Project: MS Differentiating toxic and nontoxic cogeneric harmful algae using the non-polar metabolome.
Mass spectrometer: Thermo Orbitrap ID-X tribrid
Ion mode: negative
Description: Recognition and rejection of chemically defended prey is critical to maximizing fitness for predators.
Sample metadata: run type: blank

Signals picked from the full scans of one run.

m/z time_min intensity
379.019 1.71 4.6e4
481.013 1.71 4.2e4
319.002 1.71 4.1e4
365.248 1.72 8.5e4
351.008 1.72 7.7e4
422.328 1.72 5.9e4
455.281 1.72 5.7e4
645.035 1.72 5.0e4
421.011 1.72 4.6e4
867.046 1.72 4.5e4
606.364 1.72 4.5e4
383.014 1.72 4.5e4
336.992 1.72 4.4e4
195.855 1.72 4.1e4
441.253 1.73 9.9e4
608.243 1.73 9.2e4
321.814 1.73 9.1e4
215.846 1.73 8.4e4
788.975 1.73 5.4e4
523.002 1.73 4.9e4
298.996 1.73 4.7e4
791.051 1.73 4.4e4
339.007 1.73 4.2e4
277.875 1.74 1.0e5
439.165 1.74 5.5e4
495.009 1.74 4.3e4
709.031 1.74 4.2e4
911.052 1.74 4.0e4
463.999 1.75 1.1e5
319.817 1.75 1.1e5
651.376 1.75 8.2e4
673.358 1.75 7.9e4
423.291 1.75 7.8e4
255.823 1.75 7.7e4
462.002 1.75 7.0e4
455.143 1.75 5.9e4
201.802 1.75 5.7e4
615.008 1.75 5.7e4
485.280 1.75 5.2e4
383.014 1.75 5.2e4
735.046 1.75 4.9e4
597.318 1.75 4.8e4
757.030 1.75 4.5e4
793.067 1.75 4.3e4
225.799 1.75 4.1e4
401.881 1.75 4.1e4
153.868 1.76 1.0e5
541.228 1.76 8.5e4
171.834 1.76 8.0e4
427.249 1.76 7.9e4
551.330 1.76 4.7e4
643.308 1.76 4.5e4
205.840 1.76 4.5e4
331.002 1.76 4.4e4
761.024 1.76 4.4e4
777.036 1.76 4.4e4
389.005 1.76 4.4e4
899.053 1.76 4.0e4
807.046 1.77 5.1e4
197.852 1.77 4.9e4
182.988 1.77 4.6e4
817.049 1.77 4.4e4
695.032 1.77 4.3e4
613.029 1.77 4.3e4
529.148 1.77 4.1e4
250.145 1.78 1.1e5
297.244 1.78 7.6e4
707.052 1.78 5.7e4
793.030 1.78 4.8e4
749.024 1.78 4.3e4
845.023 1.78 4.2e4
857.043 1.78 4.1e4
907.041 1.78 4.1e4
794.950 1.79 8.4e4
461.160 1.79 8.1e4
321.210 1.79 5.7e4
609.037 1.79 4.6e4
507.153 1.79 4.5e4
807.083 1.79 4.5e4
188.998 1.79 4.3e4
643.039 1.79 4.1e4
835.040 1.79 4.1e4
405.186 1.80 5.9e4
873.054 1.80 4.3e4
442.260 1.81 7.1e4
339.007 1.81 4.0e4
789.055 1.82 4.3e4
595.021 1.82 4.2e4
367.216 1.83 4.1e4
555.293 1.84 7.3e4
182.988 1.84 5.2e4
266.987 1.84 4.2e4
523.232 1.85 8.5e4
367.285 1.85 6.4e4
683.032 1.85 6.3e4
316.986 1.85 5.0e4
923.052 1.85 5.0e4
200.998 1.85 4.9e4
695.032 1.85 4.9e4
841.048 1.85 4.5e4
271.002 1.85 4.3e4
386.989 1.86 5.6e4
783.027 1.86 5.5e4
419.301 1.86 5.4e4
826.940 1.86 5.1e4
697.048 1.86 5.1e4
675.045 1.86 5.0e4
468.993 1.86 4.5e4
753.036 1.86 4.4e4
479.034 1.86 4.1e4
245.003 1.86 4.1e4
959.033 1.86 4.0e4
216.989 1.86 4.0e4
409.238 1.87 1.0e5
258.901 1.87 9.2e4
226.979 1.87 8.2e4
500.075 1.87 7.3e4
619.019 1.87 6.8e4
415.001 1.87 5.0e4
879.045 1.87 4.8e4
661.030 1.87 4.8e4
295.001 1.87 4.7e4
721.030 1.87 4.6e4
344.997 1.87 4.5e4
729.054 1.87 4.3e4
811.021 1.87 4.2e4
511.021 1.87 4.0e4
302.987 1.88 5.7e4
439.175 1.88 5.4e4
643.039 1.88 5.3e4
681.016 1.88 5.1e4
597.054 1.88 5.0e4
385.010 1.88 4.8e4
861.055 1.88 4.8e4
319.002 1.88 4.6e4
631.019 1.88 4.5e4
813.037 1.88 4.4e4
691.020 1.88 4.2e4
527.016 1.88 4.2e4
567.007 1.88 4.1e4
763.020 1.88 4.0e4
371.187 1.89 9.8e4
835.114 1.89 5.7e4
403.249 1.89 5.4e4
262.995 1.89 5.1e4
723.027 1.89 4.9e4
240.991 1.89 4.7e4
757.049 1.89 4.5e4
727.039 1.89 4.4e4
741.054 1.89 4.3e4
675.026 1.89 4.3e4
403.021 1.89 4.1e4
1105.656 1.90 8.5e4
468.162 1.90 7.5e4
353.215 1.90 7.5e4
218.989 1.90 6.0e4
411.242 1.90 5.2e4
186.999 1.90 5.1e4
403.125 1.90 5.0e4
430.996 1.90 4.8e4
825.073 1.90 4.7e4
401.042 1.90 4.5e4
809.042 1.90 4.2e4
813.017 1.90 4.1e4
502.072 1.91 6.9e4
779.051 1.91 5.5e4
499.020 1.91 5.1e4
517.011 1.91 4.6e4
160.974 1.91 4.1e4
653.301 1.92 6.7e4
370.166 1.92 6.3e4
356.998 1.92 6.2e4
399.026 1.92 5.6e4
765.036 1.92 5.2e4
647.014 1.92 4.9e4
719.014 1.92 4.8e4
811.058 1.92 4.8e4
531.027 1.92 4.7e4
510.104 1.92 4.7e4
771.065 1.92 4.6e4
801.017 1.92 4.6e4
499.004 1.92 4.5e4
377.004 1.92 4.4e4
791.034 1.92 4.3e4
380.999 1.92 4.3e4
844.947 1.93 1.1e5
725.043 1.93 5.6e4
865.030 1.93 5.3e4
397.238 1.93 5.0e4
703.039 1.93 4.9e4
481.030 1.93 4.6e4
777.036 1.93 4.5e4
595.001 1.93 4.4e4
659.034 1.93 4.3e4
925.068 1.93 4.2e4
545.043 1.93 4.0e4
368.999 1.94 5.9e4
511.041 1.94 5.1e4
797.042 1.94 5.0e4
561.246 1.94 6.2e4
319.001 1.94 4.9e4
492.355 1.94 4.3e4
443.349 1.95 9.7e4
417.107 1.95 9.1e4
419.105 1.95 8.7e4
563.167 1.95 6.7e4
1163.699 1.95 5.6e4
262.995 1.95 5.3e4
727.022 1.95 4.7e4
371.014 1.95 4.2e4
433.121 1.96 8.8e4
407.187 1.96 7.9e4
182.988 1.96 4.7e4
339.007 1.96 4.5e4
429.017 1.96 4.4e4
639.027 1.96 4.3e4
791.051 1.96 4.2e4
811.001 1.96 4.2e4
331.002 1.96 4.1e4
319.038 1.96 4.1e4
299.096 1.97 1.0e5
403.001 1.97 8.3e4
431.123 1.97 8.3e4
829.048 1.97 5.2e4
625.049 1.97 5.2e4
935.034 1.97 4.6e4
747.045 1.97 4.6e4
691.040 1.97 4.3e4
416.999 1.97 4.2e4
861.055 1.97 4.1e4
299.259 1.98 5.9e4
563.032 1.98 5.9e4
356.998 1.98 5.1e4
543.047 1.98 4.1e4
894.944 1.99 9.5e4
743.070 1.99 5.9e4
513.323 1.99 5.1e4
737.136 2.00 4.5e4
531.011 2.00 4.1e4
417.211 2.00 4.0e4
876.937 2.01 9.3e4
455.281 2.01 6.8e4
808.950 2.01 4.6e4
590.044 2.03 7.2e4
549.018 2.03 6.1e4
347.013 2.03 4.4e4
450.359 2.05 6.8e4
262.995 2.05 5.9e4
239.060 2.05 5.6e4
271.228 2.05 5.0e4
421.011 2.05 4.6e4
577.031 2.05 4.3e4
483.349 2.06 9.5e4
833.023 2.06 8.5e4
376.985 2.06 4.6e4
288.992 2.06 4.3e4
182.988 2.06 4.0e4
493.070 2.06 1.1e5
351.008 2.06 5.9e4
915.027 2.06 5.1e4
425.306 2.06 4.9e4
926.934 2.06 4.8e4
344.979 2.06 4.6e4
555.007 2.07 5.9e4
418.101 2.08 7.9e4
339.290 2.08 7.0e4
815.033 2.08 6.1e4
386.197 2.08 6.1e4
645.035 2.08 5.8e4
682.333 2.08 5.4e4
264.991 2.08 5.3e4
767.052 2.08 5.2e4
1165.805 2.08 4.8e4
695.032 2.08 4.5e4
627.008 2.08 4.4e4
831.007 2.09 9.8e4
1279.782 2.09 9.7e4
521.215 2.09 8.0e4
428.130 2.09 7.0e4
794.950 2.09 6.7e4
561.036 2.09 6.3e4
1665.958 2.09 6.1e4
160.974 2.09 6.0e4
729.054 2.09 5.9e4
216.989 2.09 5.7e4
843.027 2.09 5.4e4
431.014 2.09 5.3e4
159.979 2.09 5.2e4
948.916 2.09 5.1e4
511.041 2.09 4.6e4
645.018 2.09 4.4e4
464.998 2.09 4.2e4
709.031 2.09 4.1e4
487.286 2.09 4.1e4
383.014 2.10 9.8e4
367.231 2.10 8.5e4
479.034 2.10 8.3e4
513.311 2.10 8.1e4
410.236 2.10 8.0e4
319.002 2.10 7.3e4
858.947 2.10 6.9e4
258.901 2.10 6.6e4
435.066 2.10 6.5e4
631.019 2.10 6.3e4
847.039 2.10 6.3e4
230.986 2.10 6.2e4
533.043 2.10 6.0e4
429.037 2.10 5.8e4
218.988 2.10 5.8e4
677.041 2.10 5.3e4
597.054 2.10 5.0e4
595.021 2.10 4.9e4
201.859 2.10 4.6e4
380.998 2.10 4.5e4
563.015 2.10 4.4e4
821.025 2.10 4.4e4
294.982 2.10 4.1e4
420.992 2.10 4.1e4
803.034 2.10 4.0e4
397.332 2.11 7.4e4
421.239 2.11 7.3e4
481.030 2.11 6.2e4
305.003 2.11 6.1e4
447.238 2.11 5.9e4
693.036 2.11 5.8e4
431.033 2.11 5.8e4
339.006 2.11 5.7e4
783.027 2.11 5.4e4
943.058 2.11 5.3e4
295.001 2.11 5.1e4
226.966 2.11 5.0e4
657.055 2.11 4.8e4
577.011 2.11 4.7e4
557.336 2.11 4.7e4
325.184 2.11 4.6e4
395.015 2.11 4.4e4
257.213 2.11 4.2e4
489.260 2.12 9.5e4
294.950 2.12 8.4e4
1337.824 2.12 7.5e4
405.202 2.12 7.0e4
625.344 2.12 5.6e4
733.029 2.12 5.6e4
430.996 2.12 5.5e4
895.020 2.12 5.2e4
617.003 2.12 5.0e4
637.010 2.12 5.0e4
499.020 2.12 4.9e4
727.039 2.12 4.9e4
437.364 2.12 4.8e4
629.060 2.12 4.8e4
252.991 2.12 4.2e4
545.043 2.12 4.2e4
541.031 2.12 4.1e4
655.001 2.12 4.1e4
911.052 2.12 4.0e4
242.176 2.12 4.0e4
601.029 2.13 9.5e4
497.025 2.13 8.0e4
411.348 2.13 7.5e4
597.017 2.13 6.9e4
933.017 2.13 6.2e4
673.030 2.13 5.8e4
427.021 2.13 5.5e4
495.009 2.13 5.2e4
647.014 2.13 4.8e4
223.000 2.13 4.7e4
286.993 2.13 4.7e4
877.029 2.13 4.5e4
729.018 2.13 4.5e4
240.991 2.13 4.2e4
961.048 2.13 4.1e4
719.013 2.13 4.1e4
427.249 2.14 1.1e5
356.998 2.14 6.5e4
284.997 2.14 6.4e4
449.152 2.14 6.1e4
665.042 2.14 5.8e4
679.020 2.14 5.6e4
511.269 2.15 8.3e4
429.286 2.15 7.8e4
587.013 2.15 6.5e4
827.033 2.15 6.3e4
246.853 2.15 6.3e4
447.154 2.15 6.3e4
371.014 2.15 6.2e4
883.021 2.15 6.1e4
218.989 2.15 6.1e4
1366.979 2.15 6.0e4
365.024 2.15 6.0e4
735.296 2.15 6.0e4
533.006 2.15 6.0e4
365.004 2.15 5.6e4
711.027 2.15 5.5e4
669.017 2.15 5.4e4
555.007 2.15 5.3e4
959.033 2.15 5.3e4
489.323 2.15 5.2e4
809.042 2.15 5.2e4
379.000 2.15 5.2e4
